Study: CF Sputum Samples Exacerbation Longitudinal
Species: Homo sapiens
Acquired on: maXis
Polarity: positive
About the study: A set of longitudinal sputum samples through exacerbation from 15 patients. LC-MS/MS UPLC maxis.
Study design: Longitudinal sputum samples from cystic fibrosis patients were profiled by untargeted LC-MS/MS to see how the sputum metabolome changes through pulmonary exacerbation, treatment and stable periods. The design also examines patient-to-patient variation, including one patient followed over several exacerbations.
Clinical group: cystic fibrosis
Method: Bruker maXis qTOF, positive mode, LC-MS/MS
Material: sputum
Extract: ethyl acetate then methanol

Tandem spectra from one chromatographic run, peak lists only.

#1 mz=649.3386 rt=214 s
ProductMz:
136.0760 137.0795 204.1005 263.1427 276.1419 278.1129 339.0985 350.1390 356.1475 394.1824 467.6832 504.2694 561.2585 647.1918
rel. int.:
587 632 600 645 510 1000 645 594 652 581 548 562 555 503

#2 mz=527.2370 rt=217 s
ProductMz:
120.0788 132.0893 221.0959 233.1041 263.1424 300.1639 301.1322 326.2193 385.6793 386.8554 400.4143 426.1841 469.2189 496.1216
rel. int.:
1000 773 866 784 969 1000 907 773 907 928 763 794 784 773

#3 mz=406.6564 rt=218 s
ProductMz:
120.0842 127.0873 130.0489 132.1038 155.0837 272.0886 327.1068 328.1380 333.1291 350.1139 351.1180 384.1408 385.6511 406.6549
rel. int.:
211 292 473 296 243 218 295 587 269 1000 330 217 206 273

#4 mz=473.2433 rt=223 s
ProductMz:
110.0706 120.0791 129.1028 136.0763 159.0962 171.1185 183.1139 201.1234 215.1406 229.1205 231.1124 232.1185 302.1574 308.8515
rel. int.:
139 136 157 163 180 150 154 177 1000 198 459 130 137 127

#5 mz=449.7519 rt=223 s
ProductMz:
120.0841 132.1041 137.0818 155.0803 253.0008 270.1743 290.9013 307.8136 336.1567 341.2259 388.2149 400.7210 410.8355 429.1969
rel. int.:
710 938 1000 693 649 684 860 737 684 667 684 658 649 842

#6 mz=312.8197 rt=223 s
ProductMz:
118.9983 120.0827 130.0680 193.9491 199.8047 219.0975 233.7426 233.8978 243.1306 247.0407 250.1472 262.9093 289.1050 294.9278
rel. int.:
590 861 1000 565 656 812 582 558 590 590 680 565 631 746

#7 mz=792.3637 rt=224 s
ProductMz:
129.1041 229.1548 263.1378 265.1504 522.7159 537.2763 585.3070 628.3503 674.3488 717.4697 773.3204 789.4214 789.9000 790.6582
rel. int.:
136 1000 175 136 136 148 157 215 134 152 150 129 261 136

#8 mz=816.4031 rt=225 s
ProductMz:
136.0747 229.1518 244.1302 271.1959 429.7161 443.2650 566.2675 614.2887 622.2633 688.8049 692.6650 719.6730 786.7737 812.8833
rel. int.:
468 664 1000 342 561 327 385 454 327 361 351 507 332 375

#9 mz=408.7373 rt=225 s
ProductMz:
120.0806 129.1018 217.1339 224.1431 245.1319 250.9505 263.1438 264.1445 318.0974 347.4316 368.2268 368.8713 370.8860 390.8506
rel. int.:
537 340 444 324 305 278 1000 502 347 286 332 344 286 290

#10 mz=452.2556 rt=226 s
ProductMz:
118.0883 129.1041 173.1302 185.0930 201.1265 205.1187 238.1218 255.1478 302.1760 303.1559 339.8575 385.2119 402.2169 449.2393
rel. int.:
315 288 1000 233 236 269 367 750 422 397 238 236 460 367

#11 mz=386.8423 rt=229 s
ProductMz:
101.0698 119.0504 132.1006 136.0764 137.0831 145.8894 178.0824 223.1071 292.1246 317.1233 341.3892 343.0976 344.3410 372.1382
rel. int.:
184 162 215 743 171 167 316 1000 177 179 171 160 171 289

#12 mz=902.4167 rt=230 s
ProductMz:
244.1325 360.6990 413.1907 414.1905 522.9116 644.0010 705.9643 728.2461 805.1451 812.5486 828.1442 882.1456 900.1349 900.4197
rel. int.:
1000 431 541 411 418 431 438 479 603 445 425 466 438 603

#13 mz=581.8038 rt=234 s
ProductMz:
118.0839 164.0824 246.1276 254.1544 274.1213 282.1862 298.1214 347.2339 449.1019 453.7406 478.8141 526.8510 538.3008 570.7470
rel. int.:
734 265 1000 305 931 255 287 324 262 255 342 262 265 276

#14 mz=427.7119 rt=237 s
ProductMz:
159.0956 170.0568 336.1513 354.6805 369.1932 369.6911 370.8815 383.1842 383.6796 392.1906 392.6931 414.1419 418.7049 427.7167
rel. int.:
367 315 354 249 429 423 357 256 390 1000 620 269 344 466

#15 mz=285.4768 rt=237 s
ProductMz:
130.0738 132.0823 170.0611 178.9619 185.0972 199.0965 205.0316 233.0850 240.9446 244.9159 262.9286 269.9238 280.9406 281.0907
rel. int.:
257 1000 726 366 292 275 260 271 275 282 331 401 493 320

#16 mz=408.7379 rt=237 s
ProductMz:
127.0530 132.0808 159.0934 233.0858 241.1393 249.1319 272.1759 287.1727 300.1753 312.9150 333.0941 353.2427 368.8866 399.1310
rel. int.:
447 553 696 447 702 590 621 640 1000 503 590 516 466 472

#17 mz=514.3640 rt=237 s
ProductMz:
120.0781 129.1059 143.1199 171.1141 231.1756 233.1254 256.0903 284.1977 297.0879 376.8724 431.1866 433.2263 439.4872 457.1927
rel. int.:
650 1000 870 458 836 565 452 791 565 486 491 452 469 497

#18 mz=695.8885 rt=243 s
ProductMz:
121.0828 166.0865 240.0988 265.1573 329.1836 357.1801 358.1768 393.2521 428.2178 429.2134 527.2898 561.2585 600.3425 662.4208
rel. int.:
451 438 743 1000 717 898 500 513 845 420 730 487 473 412

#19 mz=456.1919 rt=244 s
ProductMz:
158.0424 211.1465 290.1584 324.9203 361.8646 369.3799 376.8549 378.1871 386.1785 397.6553 406.6598 426.6814 427.8415 456.1863
rel. int.:
824 697 563 697 639 555 605 639 605 613 555 857 613 1000

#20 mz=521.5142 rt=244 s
ProductMz:
173.1316 301.1875 363.1563 389.8814 400.9083 436.0270 451.4971 480.4782 483.2621 485.2365 486.7509 498.5007 507.5090 511.7625
rel. int.:
672 444 422 517 439 494 406 556 411 1000 450 655 717 611

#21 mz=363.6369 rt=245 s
ProductMz:
130.0665 136.0770 170.0622 231.1224 252.0746 284.8821 295.0669 296.0594 297.0605 308.1179 310.9326 313.0863 320.8976 321.8730
rel. int.:
536 661 845 595 708 976 571 548 536 732 595 554 1000 506

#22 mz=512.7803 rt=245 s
ProductMz:
159.0928 159.1122 187.1082 316.1693 345.6533 363.1297 373.1931 395.9902 411.2310 456.6832 458.1602 461.8952 497.2482 511.2639
rel. int.:
475 1000 263 174 177 182 220 174 344 202 187 182 187 258

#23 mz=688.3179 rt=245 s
ProductMz:
104.0527 130.0669 132.0798 159.0923 240.0993 290.1377 301.1580 318.1314 318.1853 343.1500 371.1391 430.8188 529.2283 557.2227
rel. int.:
153 171 213 1000 332 324 369 544 340 195 442 133 216 408

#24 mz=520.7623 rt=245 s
ProductMz:
215.1474 339.0985 368.9860 374.6811 388.6935 393.7834 438.2823 461.1000 464.1906 477.4477 485.2459 485.7504 499.0117 520.7610
rel. int.:
312 326 321 316 316 340 335 316 340 423 363 367 409 1000

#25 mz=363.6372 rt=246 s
ProductMz:
130.0671 137.0608 245.0677 258.8686 281.9054 283.0427 284.0950 297.7641 300.8890 306.0876 308.1280 315.9182 318.8715 320.9049
rel. int.:
1000 393 376 370 503 387 445 428 491 405 370 376 422 630

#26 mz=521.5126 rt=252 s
ProductMz:
120.0843 215.1228 256.1763 263.1382 348.2556 370.8731 395.9862 451.4854 451.4936 454.3004 502.0929 507.3689 507.5006 519.7262
rel. int.:
503 717 490 917 497 510 476 627 800 510 483 497 1000 759

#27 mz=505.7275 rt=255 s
ProductMz:
118.9744 201.0868 218.1529 227.1859 279.1765 286.2123 302.8892 406.9079 432.0176 432.2038 446.8989 456.6960 458.7610 488.9224
rel. int.:
745 691 745 691 1000 691 798 840 787 819 681 755 681 702

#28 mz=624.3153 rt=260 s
ProductMz:
173.1316 175.0749 247.1128 248.1164 284.1621 443.8287 476.7739 478.0306 478.4223 481.2385 489.7809 489.8601 521.2881 622.0341
rel. int.:
100 114 499 159 104 99 104 107 99 108 110 99 107 1000

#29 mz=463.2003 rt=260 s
ProductMz:
245.1830 290.8979 327.6777 371.8473 383.8511 384.6807 389.8008 389.8951 393.8821 433.1849 445.1840 451.6530 453.6897 463.1964
rel. int.:
365 407 401 407 389 473 431 551 401 749 407 377 431 1000

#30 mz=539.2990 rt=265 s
ProductMz:
173.1259 411.1509 428.1133 437.2288 439.7378 442.4859 451.4923 460.3396 480.4832 498.5001 499.4830 507.5065 507.9518 516.5074
rel. int.:
547 270 227 247 260 357 347 257 810 480 293 1000 243 273
